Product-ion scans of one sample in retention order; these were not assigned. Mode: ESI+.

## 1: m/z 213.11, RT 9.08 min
195.000 [100]  166.829 [61]  118.922 [59]  92.898 [48]  94.915 [45]  139.012 [30]  120.890 [21]  93.969 [14]  196.065 [12]  177.116 [11]  180.953 [11]  87.969 [10]  111.001 [9]  163.080 [4]

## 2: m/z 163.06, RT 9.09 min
116.880 [100]  145.048 [13]  91.039 [11]  107.043 [10]  114.889 [7]  139.941 [6]  98.967 [5]  72.891 [4]

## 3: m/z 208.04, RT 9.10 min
189.963 [100]  166.888 [85]  199.152 [25]  187.036 [18]  178.130 [14]  190.887 [14]  149.128 [14]  184.996 [12]  185.871 [12]  161.921 [11]  164.977 [10]  180.073 [9]  162.997 [8]  131.031 [7]

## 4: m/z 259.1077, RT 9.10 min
241.014 [100]  213.040 [32]  185.045 [27]  242.061 [25]  216.032 [16]  230.055 [14]  215.070 [9]  187.051 [9]  214.042 [7]  169.006 [7]  185.970 [6]  198.093 [6]  89.910 [5]  217.035 [5]

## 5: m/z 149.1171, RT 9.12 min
72.910 [100]  130.945 [82]  117.055 [59]  120.973 [19]  58.898 [17]  102.907 [9]  105.093 [7]  105.983 [6]  119.091 [5]  127.888 [5]

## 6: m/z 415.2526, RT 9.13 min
132.955 [100]  177.122 [88]  221.007 [48]  327.276 [46]  371.117 [38]  264.949 [24]  309.129 [20]  397.086 [19]  378.935 [14]  239.160 [8]  130.953 [7]  282.808 [6]  353.145 [5]  301.305 [4]

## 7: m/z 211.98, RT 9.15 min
170.829 [100]  119.036 [98]  194.976 [84]  194.076 [84]  93.949 [74]  193.087 [25]  165.840 [21]  173.801 [20]  203.116 [16]  175.011 [13]  137.125 [10]  96.977 [10]  156.149 [9]  155.045 [9]

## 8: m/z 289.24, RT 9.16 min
271.026 [100]  253.049 [17]  247.924 [15]  259.095 [11]  144.862 [5]  271.793 [4]  163.012 [4]

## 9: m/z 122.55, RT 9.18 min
94.965 [100]  108.036 [80]  80.932 [60]  103.897 [59]  110.912 [31]  116.932 [27]  93.990 [26]  90.094 [25]  105.098 [25]  54.908 [20]  110.078 [13]  87.960 [11]  80.046 [7]

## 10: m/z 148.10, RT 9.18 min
136.058 [100]  103.913 [74]  130.040 [51]  126.972 [38]  128.095 [23]  111.994 [19]

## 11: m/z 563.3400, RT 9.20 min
514.272 [100]  531.631 [91]  526.921 [55]  542.379 [54]  554.482 [49]  536.337 [46]  527.495 [39]  545.451 [39]  518.073 [29]  402.224 [29]  499.212 [28]  509.228 [26]  509.949 [24]  544.676 [20]

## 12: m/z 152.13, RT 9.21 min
134.967 [100]  107.875 [99]  110.870 [63]  133.993 [51]  123.986 [36]  109.910 [24]  105.054 [14]  128.070 [13]  106.978 [11]  143.069 [8]  88.873 [4]

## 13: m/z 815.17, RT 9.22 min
805.536 [100]  643.354 [94]  748.408 [59]  651.325 [57]  683.325 [46]  798.247 [45]  444.298 [45]  721.250 [40]  383.404 [25]  594.702 [23]  567.031 [22]  238.156 [22]  512.370 [21]  557.369 [18]

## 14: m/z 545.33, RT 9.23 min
527.169 [100]  455.278 [33]  509.192 [20]  535.994 [17]  501.496 [12]  491.142 [9]  425.189 [9]  473.098 [8]  524.063 [8]  526.538 [8]  432.293 [7]  458.973 [7]  502.403 [5]  481.272 [5]

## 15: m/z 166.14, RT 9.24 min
119.954 [100]  147.899 [65]  149.110 [62]  125.033 [56]  124.108 [34]  138.093 [17]  126.143 [13]  121.899 [12]  156.986 [11]  136.088 [8]  117.998 [8]  82.032 [7]  144.931 [6]  152.110 [5]

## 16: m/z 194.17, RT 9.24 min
152.877 [100]  134.913 [29]  152.024 [13]  176.956 [9]  166.084 [8]  99.908 [6]  176.006 [6]  57.992 [6]

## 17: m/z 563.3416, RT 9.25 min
545.900 [100]  511.151 [57]  399.234 [54]  452.410 [46]  542.613 [36]  520.489 [33]  482.905 [33]  528.024 [32]  538.700 [30]  184.084 [30]  457.421 [30]  526.762 [28]  371.159 [28]  534.103 [27]

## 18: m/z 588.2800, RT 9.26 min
552.788 [100]  391.155 [46]  579.416 [27]  576.607 [24]  535.110 [23]  505.300 [21]  543.637 [20]  553.400 [18]  570.443 [14]  441.303 [13]  552.226 [13]  376.168 [13]  541.320 [12]  260.974 [11]

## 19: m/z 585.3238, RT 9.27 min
567.186 [100]  381.214 [47]  568.373 [46]  567.725 [33]  519.431 [32]  549.195 [30]  471.028 [28]  538.072 [25]  439.029 [22]  531.185 [19]  503.084 [19]  327.969 [18]  357.173 [18]  425.332 [17]

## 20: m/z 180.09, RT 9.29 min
163.068 [100]  162.022 [36]  139.101 [24]  152.081 [21]  133.936 [19]  119.050 [15]  87.962 [13]  118.154 [10]  138.064 [10]  90.083 [7]  136.999 [4]

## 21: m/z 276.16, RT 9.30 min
258.985 [100]  234.891 [57]  258.220 [52]  223.057 [35]  240.998 [26]  195.197 [21]  213.188 [20]  239.993 [18]  226.798 [16]  232.145 [14]  237.981 [11]  169.831 [11]  150.936 [11]  233.124 [9]

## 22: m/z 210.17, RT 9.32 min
193.025 [100]  168.924 [19]  191.932 [10]  194.083 [6]

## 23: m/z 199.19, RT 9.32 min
157.935 [100]  181.010 [35]  110.931 [11]  96.999 [10]  82.938 [6]  69.038 [5]  108.009 [5]  99.902 [5]  97.953 [4]  153.054 [4]

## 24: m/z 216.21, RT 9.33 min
197.987 [100]  198.977 [55]  174.859 [41]  171.188 [11]  141.144 [9]  184.130 [8]  124.027 [6]  121.971 [6]  205.003 [6]  203.988 [5]

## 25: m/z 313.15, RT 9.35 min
119.995 [100]  165.998 [28]  267.141 [16]  295.103 [9]  102.964 [4]

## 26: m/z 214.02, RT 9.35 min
196.164 [100]  158.054 [96]  167.851 [65]  193.041 [36]  204.820 [25]  195.067 [23]  119.072 [19]  139.976 [19]  171.105 [18]  134.866 [18]  155.151 [17]  127.121 [16]  176.966 [13]  119.923 [13]

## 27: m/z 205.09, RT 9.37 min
187.029 [100]  149.090 [39]  177.085 [38]  127.020 [31]  159.115 [25]  164.064 [24]  188.074 [15]  126.071 [13]  184.070 [10]  162.922 [8]  176.064 [8]  132.988 [7]  160.148 [7]  89.034 [6]

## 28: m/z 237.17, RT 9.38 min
219.019 [100]  116.962 [45]  179.075 [40]  174.920 [28]  161.075 [26]  103.064 [25]  195.146 [19]  201.121 [18]  120.934 [15]  196.017 [10]  100.982 [9]  178.135 [9]  159.014 [9]  191.022 [7]

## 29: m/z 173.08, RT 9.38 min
131.920 [100]  155.043 [16]  137.047 [6]  151.969 [4]  149.974 [4]

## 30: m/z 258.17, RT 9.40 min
240.012 [100]  216.971 [98]  240.885 [52]  237.216 [37]  222.041 [25]  198.114 [20]  216.044 [18]  106.863 [17]  213.968 [16]  176.164 [13]  246.220 [12]  132.955 [12]  241.988 [11]  231.061 [11]

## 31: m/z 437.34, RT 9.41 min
391.883 [100]  419.130 [21]  390.911 [10]  401.770 [6]  149.061 [6]  387.093 [6]  323.036 [5]  401.161 [4]

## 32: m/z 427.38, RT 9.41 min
268.963 [100]  287.140 [39]  409.202 [26]  128.997 [20]  338.821 [6]  258.837 [5]  146.816 [5]  418.229 [5]  221.192 [5]  124.909 [4]

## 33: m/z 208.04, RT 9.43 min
166.875 [100]  189.949 [32]  184.858 [31]  198.874 [22]  149.072 [17]  187.007 [12]  163.042 [8]  134.152 [7]  179.913 [6]  162.018 [5]  175.090 [5]

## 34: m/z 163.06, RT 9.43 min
116.960 [100]  121.866 [42]  120.906 [34]  144.981 [20]  90.957 [12]  139.977 [11]  135.003 [9]  106.985 [9]  72.926 [7]  127.110 [7]  141.820 [4]

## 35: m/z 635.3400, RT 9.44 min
279.140 [100]  627.372 [41]  625.895 [40]  357.208 [36]  499.151 [21]  591.067 [19]  560.420 [13]  569.389 [12]  244.188 [11]  563.459 [11]  617.026 [9]  515.249 [9]  376.117 [8]  617.722 [7]

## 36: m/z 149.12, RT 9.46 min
120.986 [100]  131.005 [65]  73.051 [54]  117.160 [45]  93.108 [22]  105.885 [22]  104.104 [17]  141.866 [14]  104.956 [13]  106.971 [12]  125.863 [11]  136.874 [10]  127.944 [7]  87.038 [6]

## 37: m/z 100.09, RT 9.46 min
72.005 [100]  82.996 [73]  57.978 [51]  72.968 [31]  82.000 [4]

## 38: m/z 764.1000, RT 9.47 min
746.366 [100]  727.920 [34]  726.076 [29]  714.812 [26]  463.275 [24]  756.596 [22]  503.302 [22]  536.137 [22]  618.193 [19]  682.674 [18]  504.245 [13]  468.279 [12]  588.891 [12]  745.171 [12]

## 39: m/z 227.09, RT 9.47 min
209.064 [100]  191.057 [24]  164.908 [16]  181.031 [4]  182.977 [4]

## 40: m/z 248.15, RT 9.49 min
230.964 [100]  213.040 [94]  230.086 [73]  220.928 [5]  202.035 [5]

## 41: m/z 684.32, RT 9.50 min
675.763 [100]  589.808 [56]  553.278 [48]  666.288 [36]  675.256 [34]  420.070 [30]  341.060 [29]  247.170 [29]  503.465 [29]  626.223 [29]  518.266 [28]  590.346 [27]  618.688 [26]  597.421 [26]

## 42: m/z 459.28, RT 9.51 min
176.954 [100]  415.100 [58]  133.050 [53]  371.282 [52]  327.210 [36]  265.097 [34]  221.157 [31]  441.129 [31]  309.049 [27]  353.079 [19]  440.514 [19]  395.349 [17]  238.921 [13]  397.101 [13]

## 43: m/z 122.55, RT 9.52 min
94.907 [100]  107.890 [55]  112.991 [36]  79.029 [29]  104.013 [18]  108.963 [18]  104.924 [16]  110.987 [15]  105.881 [6]  55.039 [5]

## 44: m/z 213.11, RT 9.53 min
195.149 [100]  166.832 [83]  118.961 [57]  92.974 [49]  120.955 [30]  138.964 [28]  95.030 [22]  87.972 [15]  110.884 [13]  177.148 [12]  185.071 [12]  195.999 [11]  171.854 [10]  171.081 [8]

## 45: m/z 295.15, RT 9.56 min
165.007 [100]  277.064 [60]  259.154 [21]  245.039 [19]  278.050 [18]  285.994 [14]  253.986 [11]  223.037 [10]  237.217 [10]  214.993 [8]  262.215 [8]  205.908 [8]  188.965 [7]  257.132 [6]

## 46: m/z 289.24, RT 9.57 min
271.036 [100]  247.945 [50]  243.020 [28]  144.835 [23]  280.081 [21]  229.213 [18]  273.100 [16]  216.109 [8]  244.181 [7]  265.777 [7]  137.118 [6]  191.180 [5]  127.066 [5]  228.179 [4]

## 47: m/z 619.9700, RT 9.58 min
350.157 [100]  603.870 [59]  609.245 [45]  610.638 [38]  360.215 [38]  607.287 [32]  583.306 [23]  514.388 [22]  341.915 [19]  602.361 [19]  538.484 [18]  601.538 [14]  518.852 [12]  457.351 [11]

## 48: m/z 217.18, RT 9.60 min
199.013 [100]  80.975 [19]  189.085 [18]  172.074 [18]  125.058 [18]  170.905 [18]  200.054 [16]  143.002 [14]  173.129 [13]  127.003 [12]  181.053 [12]  175.040 [11]  175.886 [9]  168.975 [9]

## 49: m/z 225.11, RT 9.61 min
206.990 [100]  192.964 [64]  164.976 [30]  183.937 [25]  147.073 [22]  128.992 [18]  197.077 [12]  178.938 [12]  149.097 [12]  165.988 [10]  181.042 [8]  151.002 [8]  175.069 [8]  167.936 [6]

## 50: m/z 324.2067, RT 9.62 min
269.144 [100]  268.040 [21]  307.092 [11]  211.962 [5]

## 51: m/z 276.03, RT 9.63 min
234.752 [100]  258.075 [30]  259.073 [23]  239.984 [15]  267.213 [11]  261.883 [8]  246.869 [7]  230.153 [7]  196.041 [6]  163.980 [6]  205.166 [5]  213.154 [5]  221.896 [5]  241.067 [4]

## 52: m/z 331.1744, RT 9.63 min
216.943 [100]  313.065 [67]  295.067 [52]  237.151 [51]  226.812 [34]  289.177 [31]  325.878 [31]  293.224 [30]  296.158 [20]  213.034 [19]  302.873 [17]  299.116 [16]  271.090 [12]  231.161 [11]

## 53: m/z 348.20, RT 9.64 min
330.135 [100]  312.970 [41]  331.021 [24]  340.283 [23]  341.926 [21]  281.043 [21]  295.284 [20]  214.837 [17]  267.186 [17]  276.936 [17]  271.214 [15]  306.799 [14]  189.976 [12]  272.245 [12]

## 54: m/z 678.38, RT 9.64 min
614.254 [100]  495.208 [95]  660.482 [93]  559.293 [58]  642.425 [55]  564.246 [52]  497.317 [49]  491.153 [43]  620.743 [41]  542.119 [40]  513.347 [34]  531.083 [32]  413.995 [31]  669.865 [29]

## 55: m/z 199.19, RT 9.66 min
157.919 [100]  180.934 [28]  96.963 [9]  82.867 [7]  84.046 [6]  97.960 [6]  178.143 [6]  163.044 [5]  111.028 [5]  166.997 [4]

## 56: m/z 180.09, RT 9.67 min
162.037 [100]  151.895 [77]  162.951 [58]  87.988 [20]  122.117 [12]  89.975 [11]  156.964 [8]  133.852 [8]  171.113 [7]  136.952 [6]

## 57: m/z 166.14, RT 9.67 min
120.055 [100]  147.925 [76]  125.005 [51]  123.955 [35]  148.944 [29]  138.119 [14]  103.079 [9]  135.945 [6]  109.918 [5]  107.039 [5]  126.000 [5]  123.075 [4]

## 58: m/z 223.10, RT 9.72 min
176.932 [100]  204.995 [31]  181.942 [12]  163.087 [10]  177.986 [9]  191.070 [8]  180.988 [6]  202.012 [5]  187.030 [5]  179.060 [5]  195.080 [4]

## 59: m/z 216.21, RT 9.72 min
197.938 [100]  174.924 [26]  199.104 [18]  171.183 [17]  187.017 [9]  181.115 [5]  134.963 [5]  180.186 [4]  194.906 [4]

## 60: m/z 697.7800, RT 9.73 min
679.067 [100]  635.908 [84]  651.713 [82]  528.726 [42]  614.446 [41]  689.513 [38]  557.794 [30]  517.293 [29]  638.196 [23]  538.266 [23]  212.173 [23]  685.032 [23]  433.286 [21]  623.263 [19]

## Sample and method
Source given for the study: sea water
Acquired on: TSQ Vantage (Thermo Scientific)
Method: reverse phase LC, TSQ Vantage SRM, ESI
Setting: coastal bay, surface water
Material: surface seawater
Project: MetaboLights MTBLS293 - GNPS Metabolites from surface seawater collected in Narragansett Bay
